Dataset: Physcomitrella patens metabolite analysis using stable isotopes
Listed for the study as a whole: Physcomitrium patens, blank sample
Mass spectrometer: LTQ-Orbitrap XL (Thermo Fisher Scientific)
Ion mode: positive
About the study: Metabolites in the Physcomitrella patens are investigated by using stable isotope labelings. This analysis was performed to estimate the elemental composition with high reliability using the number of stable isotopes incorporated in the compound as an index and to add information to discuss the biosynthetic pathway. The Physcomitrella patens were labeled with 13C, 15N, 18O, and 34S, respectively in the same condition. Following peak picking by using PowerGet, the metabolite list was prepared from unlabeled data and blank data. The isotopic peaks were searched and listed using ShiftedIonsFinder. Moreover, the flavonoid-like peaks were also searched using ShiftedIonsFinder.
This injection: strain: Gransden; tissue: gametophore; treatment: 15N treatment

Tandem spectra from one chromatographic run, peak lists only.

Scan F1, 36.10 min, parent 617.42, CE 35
>30%: 525.36 599.42. 5-30%: 523.34 526.47 221.13 600.47 524.49 581.44 286.23 597.39 598.65 364.26 377.29 380.26.

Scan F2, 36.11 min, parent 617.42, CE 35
>30%: 526.45 600.43 525.34 599.47. 5-30%: 380.17 362.22 221.16 582.53 208.18 581.76 222.20 543.49 306.10. <5%: 365.37.

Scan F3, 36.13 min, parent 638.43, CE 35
>30%: 620.32. 5-30%: 497.45.

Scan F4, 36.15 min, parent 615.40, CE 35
>30%: 523.36 597.39. 5-30%: 286.20 377.35 221.16 285.17 596.75 378.35 407.16. <5%: 357.09 181.21 207.19 579.46 299.34.

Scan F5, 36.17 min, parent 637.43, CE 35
>30%: 621.42. 5-30%: 620.81 498.43. <5%: 497.65.

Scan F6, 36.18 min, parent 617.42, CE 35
>30%: 525.31 599.46. 5-30%: 526.38 600.43 221.18 523.34 581.30 598.62 597.35 380.15 362.29 377.20 286.21 364.25.

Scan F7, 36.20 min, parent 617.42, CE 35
>30%: 526.43 600.49 599.67 525.61. 5-30%: 380.24 362.26 582.43 221.26 208.20 306.28 543.55 520.50 225.34. <5%: 365.33.

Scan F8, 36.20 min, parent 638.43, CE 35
>30%: 620.34. 5-30%: 497.49.

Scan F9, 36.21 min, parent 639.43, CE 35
>30%: 621.38. 5-30%: 498.50.

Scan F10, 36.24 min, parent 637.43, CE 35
>30%: 621.35. 5-30%: 498.43.

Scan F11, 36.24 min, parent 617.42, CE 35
>30%: 526.50 600.42 599.47 380.18 525.47 362.23. 5-30%: 306.14 543.44 208.13 582.48 544.48 520.57 221.30 564.37.

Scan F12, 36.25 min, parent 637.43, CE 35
>30%: 620.39. 5-30%: 497.42.

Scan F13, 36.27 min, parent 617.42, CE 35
>30%: 525.33 599.36. 5-30%: 221.26 581.50. <5%: 225.10 459.45 543.41 364.42 373.32 377.22 511.39.

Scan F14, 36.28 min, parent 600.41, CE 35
>30%: 222.20 584.45 221.07 510.36 223.17 509.32 393.37 583.64. 5-30%: 566.46 394.30 392.39 429.36 585.30 522.44.

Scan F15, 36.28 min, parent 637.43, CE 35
>30%: 621.38. 5-30%: 498.41.

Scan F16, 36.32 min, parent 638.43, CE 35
>30%: 620.35. 5-30%: 497.41.

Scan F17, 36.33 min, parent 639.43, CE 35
>30%: 621.29. 5-30%: 498.44.

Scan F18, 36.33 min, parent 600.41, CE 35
>30%: 222.23 584.46 510.34 221.27 583.85 223.23. 5-30%: 509.41 393.36 422.35 394.31 392.32 301.20 224.22 430.42.

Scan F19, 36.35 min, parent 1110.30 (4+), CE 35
>30%: 1076.22 1385.30 1163.77 1242.45 1039.13. 5-30%: 1421.33 1213.32 1336.42 1335.78 1125.69 1434.46 1420.70 1075.49 1212.71.

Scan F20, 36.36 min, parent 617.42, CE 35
>30%: 525.38 599.42. 5-30%: 221.14 581.50 543.48. <5%: 598.50 511.31 431.30 364.31 225.17 563.44 197.10 459.36 559.43.

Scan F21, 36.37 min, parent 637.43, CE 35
>30%: 621.36. 5-30%: 498.50.

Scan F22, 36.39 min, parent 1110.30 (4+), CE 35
>30%: 1076.44. 5-30%: 1386.08 1039.44 1336.55 1164.60 1163.84 1243.02 1213.77 1422.33 1212.86 1384.73 1421.03 1075.16 1242.17.

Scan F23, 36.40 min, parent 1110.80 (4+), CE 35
>30%: 1076.62. 5-30%: 1386.34 1385.52 1421.77 1336.34 1213.90 1242.80 1164.67 1039.36 1164.05 1336.98 1243.52 1126.48 1039.98.

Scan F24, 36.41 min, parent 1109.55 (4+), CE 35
>30%: 1038.52 1075.20 1074.58 1163.00 1419.95 1164.08 1384.62 1335.03 1433.35 1212.27 1242.17 1075.84 1395.39 1383.18.

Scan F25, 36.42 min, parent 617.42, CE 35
>30%: 525.38 599.41. 5-30%: 581.46 221.20 543.49. <5%: 519.57 563.37 233.26 207.14 337.38 299.21 225.10 377.36 459.32.

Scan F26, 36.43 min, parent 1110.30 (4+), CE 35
>30%: 1076.30 1077.06 1385.56 1243.24 1075.55 1213.49 1039.34 1164.72. 5-30%: 1337.01 1336.29 1242.36 1386.55 1164.11 1435.12.

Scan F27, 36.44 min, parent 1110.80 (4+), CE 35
>30%: 1076.37 1077.22 1164.62 1385.78 1421.95 1336.68 1386.44 1242.91 1039.63 1213.55. 5-30%: 1126.25 1243.62 1435.52 1337.57.

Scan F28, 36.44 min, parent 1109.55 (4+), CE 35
>30%: 1070.07 1385.14 1420.87 1241.90 1420.06 1384.40 1235.88 1280.76 1163.62 1008.55 1038.20. 5-30%: 1363.28 1069.05 1084.07.

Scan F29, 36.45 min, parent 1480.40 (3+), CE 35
>30%: 1493.41 1616.77 1679.20 1706.32 1461.42 1519.13 1412.98 1376.78 1680.47 1194.12 1922.47 1596.81 1658.96 1164.18.

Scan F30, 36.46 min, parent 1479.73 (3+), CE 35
>30%: 1394.78 1746.10 1419.61 1301.40 1342.08 1819.75 1425.55 1420.69 1629.33. 5-30%: 1645.95 1406.59 1307.80 1938.32 1421.79.

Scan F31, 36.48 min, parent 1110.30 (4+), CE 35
>30%: 1076.18 1077.00 1039.75. 5-30%: 1336.42 1385.49 1386.15 1164.04 1213.72 1421.42 1422.32 1243.20 1164.69 1242.58 1038.64.

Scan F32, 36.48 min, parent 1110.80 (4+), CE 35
>30%: 1076.87 1386.10. 5-30%: 1336.95 1039.86 1213.80 1164.57 1242.90 1385.29 1421.45 1422.20 1243.65 1386.77 1126.43 1435.57.

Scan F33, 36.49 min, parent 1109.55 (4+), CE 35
>30%: 1038.47 1093.68 1162.88 1068.62 1335.41 1065.36 1241.45 1411.91. 5-30%: 1865.20 947.11 1091.21 1021.39 1420.82 946.33.

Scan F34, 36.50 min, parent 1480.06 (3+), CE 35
>30%: 1421.55 1452.86 1422.32 1597.53 1546.31 1442.12 1364.61 1518.94 1355.58 1542.13 1679.71 1413.63 1642.77 1577.72.

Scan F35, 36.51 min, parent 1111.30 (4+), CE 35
>30%: 1077.09 1386.33 1243.51 1164.74. 5-30%: 1337.02 1040.04 1422.76 1314.28 1214.40 1421.65 1435.65 1093.27 1423.59 1031.71.

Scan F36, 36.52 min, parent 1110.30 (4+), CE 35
>30%: 1076.97 1076.13 1385.61 1164.29 1039.54 1213.53 1421.93 1242.52. 5-30%: 1075.23 1243.33 1336.74 1420.79 1126.12 1434.92.

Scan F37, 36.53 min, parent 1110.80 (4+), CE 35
>30%: 1076.84 1386.21 1337.07 1164.65. 5-30%: 1039.50 1214.20 1040.23 1242.79 1422.37 1243.59 1213.36 1421.41 1126.51 1075.98.

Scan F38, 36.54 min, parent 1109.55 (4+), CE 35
>30%: 1241.75 1163.37 1096.74 1433.70 903.58 1040.75. 5-30%: 1421.47 632.32 1384.53 1038.20 812.86 846.29 861.13 987.13.

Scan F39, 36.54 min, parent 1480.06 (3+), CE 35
>30%: 1421.80 1461.58 1164.31 1249.03 1336.83 1745.98. 5-30%: 1425.78 1388.36 1639.09 1420.97 974.56 1250.09 1468.16 1689.03.

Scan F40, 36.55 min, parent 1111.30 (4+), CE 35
>30%: 1077.06 1386.44. 5-30%: 1243.39 1337.05 1213.94 1164.62 1093.22 1422.23 1039.71 1214.57 1040.41 1041.05 1423.20 1244.16.

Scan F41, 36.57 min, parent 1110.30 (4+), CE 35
>30%: 1076.03 1076.91 1164.41 1385.50 1039.32 1386.29 1336.33. 5-30%: 1421.36 1213.75 1242.91 1422.37 1040.15 1337.27 1242.28.

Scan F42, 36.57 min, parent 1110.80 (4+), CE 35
>30%: 1076.44 1385.88 1164.20. 5-30%: 1242.73 1039.43 1421.41 1336.09 1213.57 1336.74 1434.92 1422.27 1126.03 1385.18 1071.77.

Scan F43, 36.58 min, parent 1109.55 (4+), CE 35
>30%: 1363.20 1363.92 1075.45 1100.42 1033.72 996.48 1384.35 946.24 1427.93 1574.50 998.96 1420.41 1161.71 1284.24.

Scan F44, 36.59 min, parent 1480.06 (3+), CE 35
>30%: 1299.17 1388.23 1229.95 1746.13 1350.17 1602.41 1363.87 1811.86 947.26 1546.16 1513.19 853.57 1396.73 1423.21.

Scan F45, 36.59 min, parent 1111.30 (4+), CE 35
>30%: 1076.97 1337.36. 5-30%: 1386.28 1165.12 1214.16 1040.06 1077.75 1243.51 1164.47 1422.82 1072.67 1435.80 1380.50 1308.33.

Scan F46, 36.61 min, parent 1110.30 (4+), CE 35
>30%: 1076.67 1075.53. 5-30%: 1243.28 1039.35 1386.30 1385.68 1421.91 1164.70 1385.05 1336.41 1163.93 1337.19 1242.38 1213.96.

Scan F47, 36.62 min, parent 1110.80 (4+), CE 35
>30%: 1076.92 1385.89 1076.25 1243.08 1213.71 1039.87 1164.60 1336.33 1422.41. 5-30%: 1163.88 1421.42 1337.05 1039.25 1125.91.

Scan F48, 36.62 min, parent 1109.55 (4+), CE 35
>30%: 1075.31 1124.17. 5-30%: 1242.06 1334.57 1212.38 1335.43 1038.55 947.14 1100.69 1162.74 1420.37 1349.94 1076.77 1125.12.

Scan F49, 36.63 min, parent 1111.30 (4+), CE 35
>30%: 1076.95 1386.39 1164.54 1040.27. 5-30%: 1243.56 1213.88 1336.75 1077.95 1337.44 1126.73 1308.19 1435.72 1093.18 1093.92.

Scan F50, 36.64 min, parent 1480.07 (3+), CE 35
>30%: 1975.11 1461.89 1689.34 1744.93 1545.21 1920.79 1594.47 836.48 1537.10 1629.92 1616.27 1298.47 1616.90. 5-30%: 1250.23.

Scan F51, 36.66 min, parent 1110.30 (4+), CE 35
>30%: 1076.47 1386.01 1039.49. 5-30%: 1164.49 1242.88 1213.51 1336.54 1384.65 1163.67 1422.37 1421.53 1126.41 1242.08 1335.67.

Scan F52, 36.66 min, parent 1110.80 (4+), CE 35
>30%: 1076.35 1385.76 1164.43 1242.76 1039.48. 5-30%: 1077.30 1213.59 1336.20 1421.48 1422.36 1336.88 1125.86 1435.24 1069.11.

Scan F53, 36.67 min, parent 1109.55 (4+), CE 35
>30%: 1075.46. 5-30%: 1384.23 1384.99 1163.65 1125.03 1038.66 1162.77 1420.06 1334.78 1212.65 1335.70 1420.93 1241.89 1432.99.

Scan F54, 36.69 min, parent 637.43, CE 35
>30%: 621.34. 5-30%: 498.46.

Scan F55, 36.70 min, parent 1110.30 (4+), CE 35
>30%: 1076.59. 5-30%: 1385.96 1336.67 1242.79 1163.88 1385.03 1421.85 1213.36 1039.18 1039.99 1075.75 1164.70 1420.80 1243.63.

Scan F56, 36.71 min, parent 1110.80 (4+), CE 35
>30%: 1076.44 1385.72 1336.38. 5-30%: 1242.95 1039.36 1164.33 1421.59 1213.72 1126.11 1422.21 1420.99 1077.76 1092.64 1435.02.

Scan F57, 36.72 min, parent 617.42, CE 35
>30%: 525.36 599.47. 5-30%: 221.17 581.53 598.84 543.45. <5%: 519.38 209.24 563.39 337.43 391.27 225.13 505.39 287.33.

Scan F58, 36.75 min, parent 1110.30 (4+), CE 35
>30%: 1076.22 1385.27 1242.69 1039.19 1421.34. 5-30%: 1163.51 1212.80 1434.84 1336.17 1075.48 1077.71 1335.56 1420.34 1164.41.

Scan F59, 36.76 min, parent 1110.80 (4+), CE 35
>30%: 1076.62. 5-30%: 1164.43 1242.92 1385.47 1336.41 1213.73 1039.51 1386.09 1422.34 1126.42 1421.49 1163.80 1307.39 1092.71.

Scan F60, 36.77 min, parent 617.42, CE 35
>30%: 526.33 600.38 599.47 525.34. 5-30%: 380.17 362.23 221.11 225.23 582.48 306.26 581.43 543.39 208.25. <5%: 431.51.

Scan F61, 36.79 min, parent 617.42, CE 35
>30%: 525.35 599.45. 5-30%: 526.45 600.48 221.19 581.39. <5%: 598.45 225.27 431.47 364.34 597.33 459.36 207.14 377.34.

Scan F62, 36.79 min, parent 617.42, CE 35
>30%: 526.36 600.47 599.44 525.37. 5-30%: 582.49 221.15 380.30 362.22 581.46 208.22 225.25 222.17 543.80 306.33.

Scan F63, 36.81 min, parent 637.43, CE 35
>30%: 621.34. 5-30%: 498.42.

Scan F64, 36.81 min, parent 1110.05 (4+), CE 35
>30%: 1075.84 1038.97 1385.07 1242.00 1420.70 1163.46 1434.14 1421.57 1125.53. 5-30%: 1076.76 1335.60 1164.18 1336.25 1385.93.

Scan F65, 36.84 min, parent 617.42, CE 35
>30%: 526.33 600.40 599.46 525.39. 5-30%: 221.19 380.21 582.39 362.30 581.44 543.36 364.11 225.15 306.28. <5%: 365.29.

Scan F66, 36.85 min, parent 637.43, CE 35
>30%: 621.37. 5-30%: 498.47.

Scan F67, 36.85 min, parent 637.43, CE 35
>30%: 620.32. 5-30%: 497.39.

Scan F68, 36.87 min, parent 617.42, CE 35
>30%: 525.34 599.48. 5-30%: 526.36 600.41 221.14 598.73 581.42 225.11. <5%: 507.41 391.39 511.40 597.42 364.35 431.19.

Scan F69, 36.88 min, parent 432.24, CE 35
>30%: 387.08. 5-30%: 281.13 369.32. <5%: 267.20.

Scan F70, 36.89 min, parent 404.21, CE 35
>30%: 387.08. 5-30%: 386.44.

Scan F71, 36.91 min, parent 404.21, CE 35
>30%: 387.03. 5-30%: 386.32.

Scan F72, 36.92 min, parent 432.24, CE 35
>30%: 387.05. 5-30%: 281.12 369.25. <5%: 267.11.

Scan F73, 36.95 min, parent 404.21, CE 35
>30%: 387.09. 5-30%: 386.44.

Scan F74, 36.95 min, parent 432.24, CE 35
>30%: 387.07. 5-30%: 281.12 369.21. <5%: 267.07 263.10.

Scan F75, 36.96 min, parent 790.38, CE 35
>30%: 772.50 592.27 771.63 781.64. 5-30%: 605.48 746.28 714.33 755.67 753.62 409.27 729.42 417.17 509.51 593.46.

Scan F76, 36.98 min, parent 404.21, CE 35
>30%: 386.93.

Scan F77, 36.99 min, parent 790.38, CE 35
>30%: 772.53 628.30 541.19. 5-30%: 781.46 518.45 773.24 636.73 564.52 466.20 315.06 612.43 404.26 727.82 558.19.

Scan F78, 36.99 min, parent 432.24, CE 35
>30%: 387.01. 5-30%: 281.10 369.31. <5%: 266.98.

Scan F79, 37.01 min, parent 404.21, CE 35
>30%: 386.93.

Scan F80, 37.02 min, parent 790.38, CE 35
>30%: 772.51 768.62 771.36 708.88 579.30 464.56 745.30 610.53 649.25. 5-30%: 620.56 628.52 716.70 746.39 534.57.

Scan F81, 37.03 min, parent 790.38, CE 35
>30%: 773.45 404.76 628.38 772.59 386.95 754.41 746.95 630.56. 5-30%: 731.17 737.51 535.57 629.44 403.78 755.73.

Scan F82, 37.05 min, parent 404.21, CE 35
>30%: 387.01. 5-30%: 386.28.

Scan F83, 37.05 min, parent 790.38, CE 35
>30%: 772.44 468.91 629.51 628.55 606.64 712.20. 5-30%: 670.22 547.73 659.65 771.13 510.47 743.47 404.06 352.93.

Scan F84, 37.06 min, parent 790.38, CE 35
>30%: 773.19 404.80 754.70 747.54 649.28. 5-30%: 641.47 744.00 699.89 666.26 387.39 618.77 782.43 659.38 437.11.

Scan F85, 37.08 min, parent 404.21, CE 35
>30%: 386.98.

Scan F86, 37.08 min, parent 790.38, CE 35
>30%: 772.36 664.44 758.61. 5-30%: 753.92 470.49 754.58 726.44 628.88 730.15 656.66 756.26 290.62 610.63 333.55.

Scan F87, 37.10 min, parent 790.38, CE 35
>30%: 773.37 772.45 404.19 755.10 709.99 708.87 611.13. 5-30%: 700.46 405.22 592.22 631.07 387.14 731.30 670.28.

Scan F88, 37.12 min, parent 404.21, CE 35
>30%: 386.98.

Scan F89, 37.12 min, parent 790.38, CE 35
>30%: 772.65 390.63 640.64 628.36 507.03 771.88 536.48 745.79 476.21 731.32 753.85 744.12 403.93 609.41.

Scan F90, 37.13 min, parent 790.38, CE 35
>30%: 773.02 629.17 773.68. 5-30%: 755.18 313.59 770.07 485.60 613.56 711.75 744.93 649.41 491.03 388.45 747.31.

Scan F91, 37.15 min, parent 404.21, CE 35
>30%: 387.09. 5-30%: 386.43.
